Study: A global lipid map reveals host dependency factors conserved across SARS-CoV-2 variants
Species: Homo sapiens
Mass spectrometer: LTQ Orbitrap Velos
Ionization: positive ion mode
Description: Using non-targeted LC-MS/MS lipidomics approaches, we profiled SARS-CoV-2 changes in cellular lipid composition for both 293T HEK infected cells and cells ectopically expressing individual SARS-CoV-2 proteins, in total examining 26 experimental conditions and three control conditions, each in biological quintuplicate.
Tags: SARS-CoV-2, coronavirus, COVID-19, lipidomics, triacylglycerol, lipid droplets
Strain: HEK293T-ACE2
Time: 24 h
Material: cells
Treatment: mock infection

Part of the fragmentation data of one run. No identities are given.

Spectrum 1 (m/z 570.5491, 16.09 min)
peak 123.163 6
peak 134.943 5
peak 137.077 6
peak 149.113 6
peak 225.160 44
peak 254.259 16
peak 272.271 100
peak 328.300 14
peak 496.524 14
peak 514.422 4
peak 552.449 9
peak 553.480 5

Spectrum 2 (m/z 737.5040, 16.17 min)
peak 184.074 26
peak 227.202 100
peak 228.205 15
peak 255.233 100
peak 256.237 18
peak 311.260 7
peak 312.263 5
peak 596.478 13

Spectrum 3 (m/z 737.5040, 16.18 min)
peak 227.152 33
peak 255.181 44
peak 256.193 7
peak 595.467 28
peak 596.489 100
peak 718.677 7
peak 719.603 9

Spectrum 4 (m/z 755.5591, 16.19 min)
peak 184.074 100
peak 185.078 15
peak 225.223 5
peak 272.299 4
peak 570.550 58

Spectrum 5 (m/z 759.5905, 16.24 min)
peak 572.738 6
peak 574.621 7
peak 618.602 20
peak 629.576 5
peak 685.754 7
peak 697.811 5
peak 699.758 11
peak 701.708 5
peak 713.768 8
peak 716.566 13
peak 723.530 7
peak 724.575 8
peak 741.445 100
peak 742.446 17

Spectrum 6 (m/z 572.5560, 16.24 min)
peak 123.057 8
peak 135.060 11
peak 136.055 8
peak 149.094 9
peak 225.201 52
peak 226.181 37
peak 254.280 20
peak 255.265 19
peak 272.272 96
peak 273.259 100
peak 274.309 9
peak 328.297 10
peak 329.336 16
peak 497.542 16

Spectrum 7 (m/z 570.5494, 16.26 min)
peak 121.123 5
peak 135.104 12
peak 149.125 9
peak 158.200 6
peak 207.266 6
peak 225.178 55
peak 254.268 23
peak 272.291 100
peak 328.349 15
peak 496.662 13

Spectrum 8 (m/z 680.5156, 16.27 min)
peak 184.040 100
peak 185.071 26
peak 186.052 8
peak 662.506 14

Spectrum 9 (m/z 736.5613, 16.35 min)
peak 104.107 38
peak 184.074 100
peak 311.259 6
peak 595.474 10
peak 718.517 8

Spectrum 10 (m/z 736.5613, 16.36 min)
peak 184.039 19
peak 340.368 6
peak 341.387 4
peak 551.612 6
peak 595.422 90
peak 676.857 5
peak 678.476 43
peak 701.544 5
peak 718.487 100
peak 719.596 12

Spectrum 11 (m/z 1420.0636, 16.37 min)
peak 648.549 14
peak 675.533 14
peak 678.496 73
peak 702.166 12
peak 713.614 12
peak 741.520 18
peak 742.434 100
peak 870.804 16
peak 1007.640 17
peak 1080.304 17
peak 1081.852 19
peak 1230.193 12
peak 1358.637 16
peak 1402.497 35

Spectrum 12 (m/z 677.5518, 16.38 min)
peak 184.074 100
peak 185.078 31
peak 186.079 16

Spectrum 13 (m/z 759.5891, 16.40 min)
peak 184.048 15
peak 450.399 14
peak 573.901 13
peak 629.514 10
peak 640.492 12
peak 645.378 12
peak 671.784 12
peak 697.741 14
peak 699.672 36
peak 700.531 81
peak 701.554 19
peak 723.349 20
peak 741.147 42
peak 741.769 100

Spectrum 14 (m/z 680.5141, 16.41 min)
peak 184.074 100
peak 185.078 28
peak 186.079 12

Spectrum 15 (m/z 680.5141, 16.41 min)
peak 184.010 100
peak 185.039 27
peak 186.038 11
peak 662.477 31

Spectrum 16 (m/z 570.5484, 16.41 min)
peak 121.105 5
peak 135.114 8
peak 149.159 8
peak 158.155 6
peak 207.185 5
peak 225.145 45
peak 226.254 9
peak 254.205 19
peak 272.279 100
peak 273.263 18
peak 328.304 11
peak 496.557 10
peak 497.572 5
peak 570.553 53

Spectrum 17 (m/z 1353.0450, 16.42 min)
peak 674.937 10
peak 675.581 53
peak 678.438 82
peak 692.626 8
peak 860.057 6
peak 861.471 100

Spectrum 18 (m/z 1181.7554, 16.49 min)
peak 429.344 16
peak 445.337 16
peak 539.390 24
peak 543.417 20
peak 645.450 20
peak 749.841 19
peak 763.588 24
peak 1051.847 31
peak 1094.399 25
peak 1096.126 23
peak 1122.279 21
peak 1163.270 42
peak 1164.071 100
peak 1164.999 19

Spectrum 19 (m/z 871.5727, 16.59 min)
peak 282.952 21
peak 589.555 9
peak 611.537 100
peak 852.919 8
peak 853.782 16

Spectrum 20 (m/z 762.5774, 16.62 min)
peak 184.027 33
peak 476.444 7
peak 550.398 22
peak 563.618 8
peak 577.619 14
peak 603.579 6
peak 620.579 8
peak 621.521 100
peak 661.535 11
peak 702.709 8
peak 704.601 34
peak 726.732 9
peak 744.518 43
peak 745.552 14

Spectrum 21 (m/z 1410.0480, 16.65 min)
peak 704.537 97
peak 705.542 100
peak 706.525 18
peak 718.578 13
peak 719.565 15
peak 887.747 4
peak 888.611 6
peak 1349.782 5

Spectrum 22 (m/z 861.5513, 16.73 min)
peak 284.260 10
peak 601.559 78
peak 605.237 13
peak 617.494 10
peak 676.110 10
peak 731.306 13
peak 787.658 12
peak 799.793 21
peak 801.001 19
peak 801.743 30
peak 825.853 24
peak 842.841 20
peak 843.657 100
peak 844.625 18

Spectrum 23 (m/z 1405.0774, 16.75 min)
peak 700.757 9
peak 701.601 69
peak 702.569 10
peak 703.693 13
peak 704.597 85
peak 718.629 10
peak 884.572 5
peak 885.619 7
peak 886.932 40
peak 887.638 100

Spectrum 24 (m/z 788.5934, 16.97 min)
peak 184.047 28
peak 451.394 11
peak 577.584 7
peak 603.510 13
peak 647.594 21
peak 728.454 25
peak 730.678 9
peak 742.711 7
peak 753.017 11
peak 753.965 8
peak 756.689 7
peak 770.593 100
peak 771.606 14
peak 788.592 26

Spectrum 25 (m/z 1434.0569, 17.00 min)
peak 704.504 100
peak 718.648 14
peak 730.554 100
peak 744.454 14
peak 887.671 5
peak 913.697 5
peak 1374.945 5

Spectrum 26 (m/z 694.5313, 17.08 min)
peak 184.074 100
peak 185.078 28
peak 186.078 13

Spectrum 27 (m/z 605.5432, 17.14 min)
peak 135.040 14
peak 149.116 9
peak 247.267 24
peak 248.203 21
peak 265.224 77
peak 266.240 100
peak 267.214 43
peak 321.307 12
peak 322.266 30
peak 323.292 11
peak 530.976 11
peak 531.648 26
peak 549.496 15
peak 587.607 12

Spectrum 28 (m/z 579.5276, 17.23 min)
peak 123.124 12
peak 135.039 15
peak 149.107 12
peak 151.082 12
peak 239.206 51
peak 240.178 41
peak 247.242 21
peak 248.192 23
peak 265.232 93
peak 266.241 100
peak 267.219 12
peak 321.244 26
peak 322.276 32
peak 504.521 30

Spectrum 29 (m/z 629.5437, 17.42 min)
peak 265.303 7
peak 291.281 7
peak 341.329 49
peak 342.310 100
peak 343.328 57
peak 347.332 9
peak 555.501 4
peak 611.518 5

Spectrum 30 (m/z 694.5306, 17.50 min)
peak 184.074 100
peak 185.078 27
peak 186.079 11

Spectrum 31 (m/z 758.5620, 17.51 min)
peak 184.017 100
peak 185.027 24
peak 185.984 8
peak 699.459 10

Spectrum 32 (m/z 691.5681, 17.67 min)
peak 184.074 100
peak 185.078 27
peak 186.079 13

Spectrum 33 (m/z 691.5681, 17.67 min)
peak 184.018 100
peak 185.031 31
peak 186.020 14
peak 673.019 4
peak 673.631 16

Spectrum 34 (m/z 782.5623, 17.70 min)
peak 184.007 100
peak 184.996 25
peak 186.002 10

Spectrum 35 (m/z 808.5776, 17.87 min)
peak 184.002 100
peak 184.999 25
peak 186.002 7
peak 227.116 15
peak 283.202 25
peak 790.569 4

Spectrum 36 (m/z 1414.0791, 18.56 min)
peak 706.584 64
peak 707.702 100
peak 708.545 11
peak 720.565 8
peak 721.563 9
peak 890.568 5

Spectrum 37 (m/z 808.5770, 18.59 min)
peak 184.003 100
peak 185.002 24
peak 186.085 10

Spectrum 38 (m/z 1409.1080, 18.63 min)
peak 703.506 72
peak 706.471 96
peak 720.522 11
peak 886.521 4
peak 888.021 8
peak 888.963 23
peak 889.631 100

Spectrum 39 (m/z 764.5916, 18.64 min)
peak 183.998 33
peak 584.517 5
peak 623.458 100
peak 746.594 12

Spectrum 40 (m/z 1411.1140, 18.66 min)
peak 703.608 66
peak 704.633 69
peak 705.746 30
peak 706.623 63
peak 707.599 86
peak 708.578 22
peak 720.724 6
peak 721.729 6
peak 887.884 13
peak 888.707 15
peak 889.714 86
peak 890.635 100
peak 891.629 41

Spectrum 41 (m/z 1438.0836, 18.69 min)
peak 703.640 8
peak 704.643 12
peak 705.763 12
peak 706.551 76
peak 720.525 12
peak 732.524 100
peak 733.601 20
peak 734.581 11
peak 746.707 10
peak 889.565 5
peak 915.553 18
peak 916.681 24
peak 917.632 18

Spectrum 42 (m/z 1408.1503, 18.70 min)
peak 703.589 85
peak 704.614 100
peak 705.575 30
peak 717.589 4
peak 885.126 5
peak 886.566 57
peak 887.646 79
peak 888.656 25

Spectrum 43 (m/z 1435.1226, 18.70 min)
peak 703.545 55
peak 731.928 10
peak 732.607 69
peak 746.663 8
peak 914.005 5
peak 915.529 100

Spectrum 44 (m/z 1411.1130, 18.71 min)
peak 704.786 5
peak 706.472 100
peak 707.543 35
peak 708.508 6
peak 720.528 13
peak 721.611 5
peak 889.656 6
peak 890.601 8
peak 891.610 8

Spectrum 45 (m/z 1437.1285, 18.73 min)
peak 703.533 54
peak 704.623 47
peak 705.626 9
peak 731.986 11
peak 732.642 55
peak 733.600 70
peak 734.610 14
peak 746.615 7
peak 747.531 7
peak 915.529 84
peak 916.638 100
peak 917.615 20

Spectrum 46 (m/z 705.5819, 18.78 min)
peak 184.074 100
peak 185.078 28
peak 186.079 12

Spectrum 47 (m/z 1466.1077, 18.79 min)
peak 732.641 100
peak 733.600 95
peak 734.576 18
peak 746.608 13
peak 747.613 14
peak 915.638 6
peak 916.660 6
peak 1405.990 5

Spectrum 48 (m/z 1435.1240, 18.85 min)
peak 702.669 13
peak 703.587 56
peak 717.677 5
peak 731.913 9
peak 732.604 91
peak 733.520 4
peak 746.584 10
peak 914.913 22
peak 915.641 100

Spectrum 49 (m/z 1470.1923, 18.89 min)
peak 732.512 80
peak 733.580 15
peak 734.589 20
peak 735.594 21
peak 736.641 13
peak 737.787 14
peak 738.669 54
peak 746.588 8
peak 914.244 4
peak 915.546 100

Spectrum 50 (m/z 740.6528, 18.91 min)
peak 184.006 100
peak 185.044 24
peak 186.108 10
peak 599.480 17
peak 721.810 5
peak 722.792 12

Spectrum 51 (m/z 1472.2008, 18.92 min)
peak 731.913 8
peak 732.631 55
peak 733.593 71
peak 734.605 12
peak 738.611 56
peak 739.676 55
peak 740.660 9
peak 746.509 7
peak 747.573 8
peak 915.535 89
peak 916.627 100
peak 917.612 19

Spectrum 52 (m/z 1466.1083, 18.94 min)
peak 732.596 87
peak 733.604 100
peak 734.574 16
peak 746.660 12
peak 747.639 14
peak 916.717 5

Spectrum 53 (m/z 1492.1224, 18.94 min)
peak 732.591 86
peak 733.573 87
peak 734.534 16
peak 746.634 9
peak 747.583 12
peak 757.776 8
peak 758.620 81
peak 759.593 100
peak 760.593 18
peak 772.580 12
peak 773.615 13
peak 916.625 5
peak 942.682 6
peak 1432.081 8

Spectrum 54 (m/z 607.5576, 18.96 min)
peak 135.074 15
peak 136.130 11
peak 137.084 9
peak 247.277 14
peak 248.260 17
peak 250.227 8
peak 265.277 85
peak 266.210 100
peak 267.279 66
peak 268.269 29
peak 269.313 10
peak 322.330 14
peak 532.783 11
peak 533.633 22

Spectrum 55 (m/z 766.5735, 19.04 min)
peak 184.012 86
peak 623.525 9
peak 624.577 25
peak 625.539 100

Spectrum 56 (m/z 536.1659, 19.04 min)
peak 147.066 6
peak 149.046 46
peak 167.056 14
peak 221.085 9
peak 223.065 10
peak 239.096 7
peak 281.052 60
peak 299.063 100
peak 326.967 6
peak 341.020 9
peak 344.978 18
peak 359.030 15
peak 415.039 51

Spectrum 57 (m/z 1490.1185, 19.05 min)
peak 731.680 7
peak 732.583 96
peak 746.522 17
peak 757.943 12
peak 758.610 100
peak 772.545 17
peak 915.501 7
peak 941.594 8
peak 1431.258 5

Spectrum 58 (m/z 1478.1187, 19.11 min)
peak 720.515 96
peak 734.531 17
peak 757.953 13
peak 758.578 100
peak 772.559 17
peak 903.759 4
peak 941.536 7
peak 1419.064 5

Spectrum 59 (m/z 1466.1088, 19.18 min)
peak 732.576 95
peak 733.561 100
peak 734.564 17
peak 746.569 14
peak 747.591 15
peak 915.652 4
peak 916.611 6

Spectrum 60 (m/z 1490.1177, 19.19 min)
peak 732.524 94
peak 746.691 11
peak 758.598 100
peak 772.634 15
peak 915.593 7
peak 941.763 4
peak 1431.109 6

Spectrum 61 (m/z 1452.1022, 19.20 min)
peak 720.508 100
peak 732.497 98
peak 734.551 13
peak 746.591 14
peak 903.585 7
peak 915.507 6
peak 1392.886 7

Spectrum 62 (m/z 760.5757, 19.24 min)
peak 184.074 100
peak 185.078 24
peak 186.079 10

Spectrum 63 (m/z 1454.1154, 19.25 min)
peak 720.561 96
peak 721.578 93
peak 722.534 19
peak 732.544 94
peak 733.578 100
peak 734.576 31
peak 735.587 16
peak 746.565 14
peak 747.615 14
peak 903.768 4
peak 904.630 6
peak 915.480 5
peak 916.503 8
peak 1394.079 9

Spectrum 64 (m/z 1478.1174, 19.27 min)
peak 720.534 91
peak 721.577 25
peak 732.556 32
peak 733.613 10
peak 734.637 12
peak 746.553 37
peak 747.587 11
peak 758.531 100
peak 759.552 32
peak 760.596 5
peak 772.539 15
peak 903.471 6
peak 941.583 6
peak 1419.140 5

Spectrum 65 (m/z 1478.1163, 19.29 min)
peak 720.542 80
peak 732.560 34
peak 734.649 12
peak 746.511 38
peak 758.530 100
peak 760.505 5
peak 772.604 14
peak 903.397 4
peak 941.664 5
peak 1419.075 7

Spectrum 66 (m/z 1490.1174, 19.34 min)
peak 732.514 89
peak 746.512 16
peak 758.491 100
peak 772.669 13
peak 915.536 5
peak 941.665 6
peak 1431.082 4

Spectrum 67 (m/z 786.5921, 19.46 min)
peak 184.015 100
peak 185.019 28
peak 186.035 11

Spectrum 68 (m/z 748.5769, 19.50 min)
peak 184.053 100
peak 185.025 20
peak 390.266 16

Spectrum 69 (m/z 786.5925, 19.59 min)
peak 184.077 100
peak 185.153 28
peak 186.080 10

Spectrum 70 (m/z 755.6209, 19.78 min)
peak 184.074 100
peak 185.078 25
peak 186.078 11

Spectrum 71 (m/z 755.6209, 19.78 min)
peak 184.001 100
peak 185.018 28
peak 186.098 12

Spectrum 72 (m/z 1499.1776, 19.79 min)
peak 746.021 19
peak 746.625 96
peak 747.567 5
peak 752.938 20
peak 753.657 100
peak 760.594 16
peak 767.012 4
peak 767.671 12
peak 929.583 7
peak 936.694 7
peak 1440.250 5

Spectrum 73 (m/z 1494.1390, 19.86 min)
peak 746.576 96
peak 747.574 100
peak 748.556 15
peak 760.577 15
peak 761.624 16
peak 929.772 5
peak 930.688 6

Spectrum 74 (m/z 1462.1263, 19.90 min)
peak 716.528 100
peak 730.552 13
peak 745.906 12
peak 746.612 93
peak 760.538 15
peak 899.709 4
peak 929.522 9

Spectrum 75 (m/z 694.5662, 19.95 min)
peak 184.074 100
peak 185.078 27
peak 186.078 11

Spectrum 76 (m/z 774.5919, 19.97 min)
peak 183.987 100
peak 185.016 22
peak 186.033 12

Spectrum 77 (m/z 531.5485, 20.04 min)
peak 91.865 4
peak 109.102 4
peak 155.093 4
peak 252.986 4
peak 259.313 16
peak 271.313 100
peak 289.323 18
peak 398.460 5
peak 524.168 5

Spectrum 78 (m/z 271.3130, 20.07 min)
peak 70.092 20
peak 97.134 17
peak 109.134 37
peak 121.096 27
peak 129.083 18
peak 135.160 100
peak 157.169 30
peak 199.145 28
peak 212.213 32
peak 226.091 51
peak 229.240 34
peak 240.240 16
peak 252.085 26
peak 254.283 90

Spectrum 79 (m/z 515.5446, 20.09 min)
peak 243.255 4
peak 272.332 98
peak 273.312 52
peak 289.313 6
peak 290.347 12
peak 291.298 5
peak 484.742 5
peak 485.584 18
peak 495.729 5
peak 496.728 19
peak 497.569 100

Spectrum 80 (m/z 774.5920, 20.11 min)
peak 184.023 27
peak 185.033 6
peak 385.278 35
peak 390.261 100
peak 756.513 13

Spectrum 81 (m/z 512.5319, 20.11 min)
peak 258.307 11
peak 270.307 100
peak 288.318 20
peak 512.533 10

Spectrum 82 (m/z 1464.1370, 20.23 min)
peak 716.604 13
peak 717.682 20
peak 718.587 100
peak 719.587 12
peak 732.604 11
peak 744.651 15
peak 745.738 26
peak 746.616 69
peak 747.564 12
peak 760.597 15
peak 901.632 4
peak 929.654 7
peak 1404.129 4

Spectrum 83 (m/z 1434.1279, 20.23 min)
peak 716.553 77
peak 717.660 24
peak 718.614 100
peak 730.594 14
peak 732.645 10
peak 899.590 8
peak 901.626 4
peak 1375.206 5

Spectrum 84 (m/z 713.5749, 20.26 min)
peak 570.549 11
peak 571.553 13
peak 572.556 100

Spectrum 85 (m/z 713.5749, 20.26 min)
peak 570.568 13
peak 571.688 21
peak 572.593 100

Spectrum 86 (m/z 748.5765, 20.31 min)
peak 184.051 100
peak 185.076 23
peak 186.089 6
peak 364.283 23
peak 385.314 11
peak 730.627 4

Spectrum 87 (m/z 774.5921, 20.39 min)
peak 183.998 100
peak 185.027 25
peak 186.017 8
peak 385.349 13
peak 390.275 36
peak 756.594 7

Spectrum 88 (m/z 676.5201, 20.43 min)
peak 121.102 4
peak 266.285 7
peak 267.288 8
peak 311.259 63
peak 312.263 100
peak 313.266 63
peak 364.262 7
peak 365.266 15
peak 366.269 8
peak 535.509 9

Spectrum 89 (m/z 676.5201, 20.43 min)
peak 311.269 18
peak 312.304 29
peak 313.306 16
peak 364.292 65
peak 365.307 100
peak 366.282 66
peak 535.542 17
peak 657.742 4
peak 658.603 32

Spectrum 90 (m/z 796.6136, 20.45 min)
peak 184.072 100
peak 185.040 28
peak 186.039 11
peak 737.523 6

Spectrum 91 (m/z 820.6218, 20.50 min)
peak 184.011 100
peak 637.574 5
peak 678.799 5
peak 679.605 15
peak 761.595 12
